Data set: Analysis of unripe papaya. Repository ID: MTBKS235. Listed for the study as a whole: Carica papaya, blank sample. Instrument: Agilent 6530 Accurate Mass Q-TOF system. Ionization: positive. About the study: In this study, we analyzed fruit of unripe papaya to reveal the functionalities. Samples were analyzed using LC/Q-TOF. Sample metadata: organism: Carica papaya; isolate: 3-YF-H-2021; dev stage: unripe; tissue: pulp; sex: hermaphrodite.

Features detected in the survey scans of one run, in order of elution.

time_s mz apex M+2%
2164 172.095 2.4e3 -
2164 626.494 2.1e3 -
2164 604.408 1.2e3 -
2166 368.574 2.6e3 -
2166 282.405 2.1e3 -
2166 392.286 2.0e3 -
2166 228.198 2.0e3 -
2167 115.084 1.5e3 -
2167 271.280 2.1e3 -
2169 672.526 1.8e3 -
2169 435.342 3.0e3 -
2169 427.373 2.4e3 -
2169 368.573 2.3e3 -
2169 665.468 1.4e3 -
2170 155.148 1.2e3 -
2170 405.290 1.5e3 -
2170 193.143 1.3e3 -
2171 412.384 1.5e3 -
2171 493.383 1.2e3 -
2171 449.328 1.4e3 -
2173 408.364 2.8e3 -
2173 672.525 1.4e3 -
2173 392.290 1.6e3 -
2173 230.244 1.4e3 -
2173 427.369 2.3e3 -
2173 572.432 1.4e3 -
2174 496.416 1.9e3 -
2175 450.351 1.4e3 -
2176 368.574 1.8e3 -
2176 419.470 1.3e3 -
2176 354.333 3.5e3 -
2176 163.130 3.3e3 -
2176 628.495 2.1e3 -
2176 336.319 1.8e3 -
2176 283.274 1.3e3 -
2176 421.317 1.6e3 -
2176 427.308 1.4e3 -
2176 364.338 2.6e3 -
2176 226.178 1.7e3 -
2177 694.490 1.5e3 -
2178 812.552 1.3e3 -
2178 112.086 1.8e3 -
2178 405.290 1.3e3 -
2179 172.099 2.1e3 -
2179 370.427 1.6e3 -
2180 403.230 1.3e3 -
2180 722.506 1.8e3 -
2180 312.359 1.7e3 -
2180 628.494 1.7e3 -
2180 285.219 1.6e3 -
2180 453.379 1.4e3 -
2181 244.188 1.4e3 -
2181 763.517 1.9e3 -
2181 477.362 1.3e3 -
2181 684.574 1.2e3 -
2182 130.051 1.7e3 -
2182 107.070 1.6e3 -
2182 389.266 1.3e3 -
2182 405.297 1.4e3 -
2182 117.090 1.4e3 -
2182 626.494 2.2e3 -
2182 444.390 1.6e3 -
2183 998.281 1.3e3 -
2183 392.286 1.9e3 -
2183 584.468 2.1e3 -
2183 115.084 1.6e3 -
2184 312.358 1.4e3 -
2184 722.501 2.0e3 -
2184 444.387 1.3e3 -
2186 665.461 2.1e3 -
2186 1000.277 1.3e3 -
2187 764.519 1.3e3 -
2187 798.638 1.6e3 -
2187 831.666 1.4e3 -
2187 680.469 1.2e3 -
2187 556.170 2.1e3 -
2188 555.172 3.1e3 -
2188 540.443 2.5e3 -
2189 785.576 1.2e3 -
2189 762.578 2.1e3 -
2189 449.336 1.3e3 -
2190 312.361 1.5e3 -
2190 830.664 3.3e3 -
2190 658.515 1.3e3 -
2191 764.523 1.5e3 -
2191 427.372 2.8e3 -
2191 392.286 2.0e3 -
2191 270.277 1.9e3 -
2191 103.955 1.3e3 -
2192 449.328 1.2e3 -
2192 831.667 2.0e3 -
2192 230.245 1.3e3 -
2192 759.565 1.3e3 -
2193 452.371 2.3e3 -
2194 496.416 3.3e3 -
2194 758.214 1.5e3 -
2197 427.368 2.5e3 -
2197 453.385 1.3e3 -
2197 572.432 1.3e3 -
2198 172.094 2.0e3 -
2198 408.359 2.5e3 -
2199 445.381 3.2e3 -
2199 694.491 2.2e3 -
2199 242.172 1.6e3 -
2199 155.152 1.4e3 -
2199 431.377 1.3e3 -
2199 214.178 1.7e3 -
2199 486.390 2.0e3 -
2199 191.141 1.9e3 -
2200 209.156 3.0e3 -
2200 340.388 2.6e3 -
2200 424.280 1.6e3 -
2200 377.227 2.1e3 -
2200 224.168 1.2e3 -
2200 59.059 2.8e3 -
2200 198.183 2.7e3 -
2200 173.129 1.5e3 -
2200 193.146 1.3e3 -
2200 191.145 1.5e3 -
2200 453.383 1.3e3 -
2201 101.070 1.4e3 -
2201 449.327 1.3e3 -
2201 799.640 1.4e3 -
2202 427.374 2.1e3 -
2202 409.363 1.4e3 -
2203 665.457 2.4e3 -
2203 427.308 1.6e3 -
2204 722.508 2.6e3 -
2206 347.311 1.8e3 -
2206 433.326 1.8e3 -
2207 680.475 1.9e3 -
2207 780.628 1.6e3 -
2208 405.295 1.2e3 -
2209 764.520 2.0e3 -
2209 399.234 1.8e3 -
2209 303.286 1.2e3 -
2209 346.292 1.4e3 -
2210 798.637 2.6e3 -
2210 320.314 1.3e3 -
2210 427.371 2.5e3 -
2210 489.394 1.3e3 -
2210 417.348 2.6e3 -
2210 484.381 1.3e3 -
2211 256.227 1.6e3 -
2211 272.218 1.3e3 -
2211 435.342 2.4e3 -
2212 427.373 2.4e3 -
2212 452.369 1.6e3 -
2214 397.456 1.2e3 -
2214 427.368 2.4e3 -
2214 193.145 1.5e3 -
2214 452.358 1.4e3 -
2214 657.507 1.3e3 -
2216 763.516 3.5e3 -
2216 656.509 2.2e3 -
2216 680.473 1.7e3 -
2216 430.364 1.3e3 -
2216 173.131 1.3e3 -
2216 112.086 1.6e3 -
2217 427.307 1.4e3 -
2217 431.376 1.5e3 -
2217 1049.767 1.4e3 -
2217 209.158 1.8e3 -
2217 452.356 1.4e3 -
2217 424.284 1.3e3 -
2217 397.455 1.2e3 -
2218 245.192 3.7e3 -
2218 198.183 3.7e3 -
2218 208.168 3.9e3 -
2218 486.389 2.1e3 -
2218 1048.765 1.8e3 -
2218 291.191 1.5e3 -
2218 424.280 1.7e3 -
2218 211.168 1.5e3 -
2218 193.152 1.9e3 -
2218 430.360 1.5e3 -
2218 175.143 1.2e3 -
2219 209.154 2.3e3 -
2219 771.639 2.1e3 -
2219 296.292 1.3e3 -
2220 115.083 1.9e3 -
2220 191.144 1.6e3 -
2220 214.179 1.7e3 -
2220 684.570 1.3e3 -
2220 101.070 1.5e3 -
2221 405.299 1.3e3 -
2221 427.369 2.4e3 -
2222 303.286 1.3e3 -
2222 208.167 2.2e3 -
2222 428.375 1.2e3 -
2223 193.147 1.2e3 -
2223 227.181 2.1e3 -
2223 656.512 1.6e3 -
2224 312.359 1.5e3 -
2225 764.525 1.5e3 -
2225 839.633 1.3e3 -
2225 726.614 1.4e3 -
2226 172.096 2.1e3 -
2226 227.178 1.9e3 -
2226 838.632 1.9e3 -
2226 854.607 1.6e3 -
2226 714.582 1.4e3 -
2226 449.328 1.3e3 -
2226 628.376 1.3e3 -
2227 670.552 1.6e3 -
2228 655.600 2.1e3 -
2228 1194.807 1.6e3 -
2228 674.462 1.2e3 -
2228 417.358 2.1e3 -
2228 680.472 1.4e3 -
2228 684.570 1.6e3 -
2228 762.583 2.1e3 -
2228 1195.813 1.4e3 -
2229 818.654 3.2e3 -
2229 758.565 2.3e3 -
2229 179.069 2.1e3 -
2229 764.527 1.3e3 -
2229 414.355 1.4e3 -
2229 714.590 1.4e3 -
2229 686.554 1.4e3 -
2229 155.148 1.3e3 -
2229 340.379 3.1e3 -
2229 784.587 2.0e3 -
2230 759.566 1.3e3 -
2230 403.227 1.2e3 -
2231 658.513 1.5e3 -
2231 312.360 1.2e3 -
2231 650.438 1.2e3 -
2232 763.518 1.8e3 -
2232 665.463 1.4e3 -
2232 427.372 3.5e3 -
2232 684.568 2.0e3 -
2232 340.375 3.6e3 -
2232 670.558 1.5e3 -
2232 616.466 1.2e3 -
2233 594.275 2.3e3 -
2233 227.181 1.4e3 -
2234 338.339 1.9e3 -
2234 489.394 1.6e3 -
2234 700.556 1.4e3 -
2234 403.233 1.2e3 -
2234 370.313 1.5e3 -
2234 193.145 1.3e3 -
2235 340.370 3.6e3 -
2235 229.195 1.4e3 -
2235 312.359 1.5e3 -
2236 399.231 1.5e3 -
2236 572.437 1.3e3 -
2238 340.379 3.5e3 -
2238 760.213 1.2e3 -
2238 291.195 1.3e3 -
2239 384.343 2.5e3 -
2239 616.455 1.3e3 -
2239 618.557 1.2e3 -
2239 193.143 1.4e3 -
2239 434.333 1.2e3 -
2240 227.181 1.4e3 -
2240 452.373 1.3e3 -
2240 655.601 1.3e3 -
2242 340.387 2.8e3 -
2242 428.376 1.3e3 -
2242 762.587 1.2e3 -
2244 399.233 1.4e3 -
2244 114.090 1.7e3 -
2244 518.402 1.5e3 -
2244 670.555 1.3e3 -
2244 403.230 1.4e3 -
2245 163.130 2.9e3 -
2245 433.328 2.8e3 -
2245 682.524 1.3e3 -
2246 565.557 1.4e3 -
2247 405.299 1.2e3 -
2247 130.050 2.0e3 -
2248 460.359 1.4e3 -
2248 449.326 1.3e3 -
2249 670.551 1.8e3 -
2249 714.583 1.4e3 -
2250 444.389 2.6e3 -
2250 172.097 2.5e3 -
2250 758.571 1.3e3 -
2250 227.179 1.2e3 -
2250 654.597 1.4e3 -
2250 728.598 1.3e3 -
2251 779.224 1.6e3 -
2251 572.436 1.5e3 -
2251 686.555 1.5e3 -
2251 714.582 1.4e3 -
2252 778.226 2.9e3 -
2252 291.194 1.5e3 -
2252 516.422 1.5e3 -
2253 366.370 2.2e3 -
2253 700.554 1.6e3 -
2253 616.463 1.2e3 -
2255 428.378 1.3e3 -
2256 428.375 1.3e3 -
2256 193.146 1.3e3 -
2256 432.192 1.6e3 52
2257 427.305 1.3e3 -
2257 558.399 1.2e3 -
2258 445.390 1.3e3 -
2258 700.560 1.4e3 -
2259 670.557 1.8e3 -
2259 634.464 1.2e3 -
2260 727.621 1.2e3 -
2260 746.511 1.4e3 -
2260 621.266 2.3e3 -
2260 452.319 1.5e3 -
2261 616.457 1.2e3 -
2261 660.478 1.4e3 -
2262 444.392 2.2e3 -
2262 230.245 1.3e3 -
2264 449.329 1.5e3 -
2264 727.615 1.3e3 -
2265 851.246 2.3e3 -
2265 712.600 2.0e3 -
2266 664.456 1.3e3 -
2266 449.331 1.2e3 -
2267 728.600 1.5e3 41
2268 726.617 2.6e3 -
2268 428.377 1.6e3 -
2269 852.243 1.9e3 34
2269 660.487 1.3e3 -
2269 740.631 1.7e3 -
2269 616.457 1.3e3 -
2269 291.193 1.2e3 -
2270 850.245 2.9e3 -
2271 163.132 2.2e3 -
2272 489.394 1.7e3 -
2272 746.510 1.6e3 -
2272 866.664 1.3e3 -
2272 291.194 1.2e3 -
2272 572.431 1.6e3 -
2272 601.443 1.3e3 -
2273 671.551 1.2e3 -
2274 405.298 1.3e3 -
2274 356.278 1.2e3 -
2274 452.325 1.3e3 -
2274 489.391 1.2e3 -
2275 727.611 1.2e3 -
2276 824.504 1.2e3 -
2276 740.636 1.6e3 -
2277 846.686 1.6e3 -
2277 452.321 1.4e3 -
2277 364.256 3.0e3 -
2277 516.419 1.4e3 -
2278 712.601 1.9e3 -
2278 823.506 2.0e3 -
2278 572.424 1.9e3 -
2279 714.586 1.4e3 -
2279 579.429 1.3e3 -
2279 685.576 1.3e3 -
2280 163.130 2.6e3 -
2280 727.616 1.5e3 -
2280 816.647 1.6e3 -
2280 244.191 1.9e3 -
2281 816.635 1.5e3 -
2282 628.374 2.2e3 -
2282 882.637 1.3e3 -
2282 714.585 1.4e3 -
2282 516.419 1.6e3 -
2282 447.346 1.2e3 -
2283 684.573 2.5e3 -
2283 452.319 1.3e3 -
2284 484.384 1.3e3 -
2285 566.565 1.2e3 -
2285 712.599 2.0e3 -
2285 671.561 1.5e3 -
2285 312.360 1.4e3 -
2285 557.415 1.7e3 -
2285 741.630 1.3e3 -
2286 565.561 2.4e3 -
2286 684.571 2.4e3 -
2286 740.633 1.9e3 -
2286 742.610 1.2e3 -
2286 798.642 1.3e3 -
2287 244.189 2.2e3 -
2288 685.577 1.2e3 -
2288 172.097 2.1e3 -
2288 824.511 1.3e3 -
2288 452.320 1.5e3 -
2288 557.410 1.4e3 -
2288 403.229 1.2e3 -
2289 728.600 1.6e3 -
2290 489.400 1.4e3 -
2290 816.644 2.3e3 -
2290 616.455 1.7e3 -
2290 572.429 1.5e3 -
2291 698.586 2.1e3 -
2291 244.192 1.6e3 -
2292 516.418 1.5e3 -
2292 392.286 3.2e3 -
2292 535.397 1.7e3 -
2292 600.503 1.4e3 -
2293 512.418 1.5e3 -
2293 671.557 1.2e3 -
2293 452.320 1.3e3 -
2293 656.550 1.4e3 -
2294 605.445 1.7e3 -
2294 780.631 1.3e3 -
2294 670.556 2.9e3 -
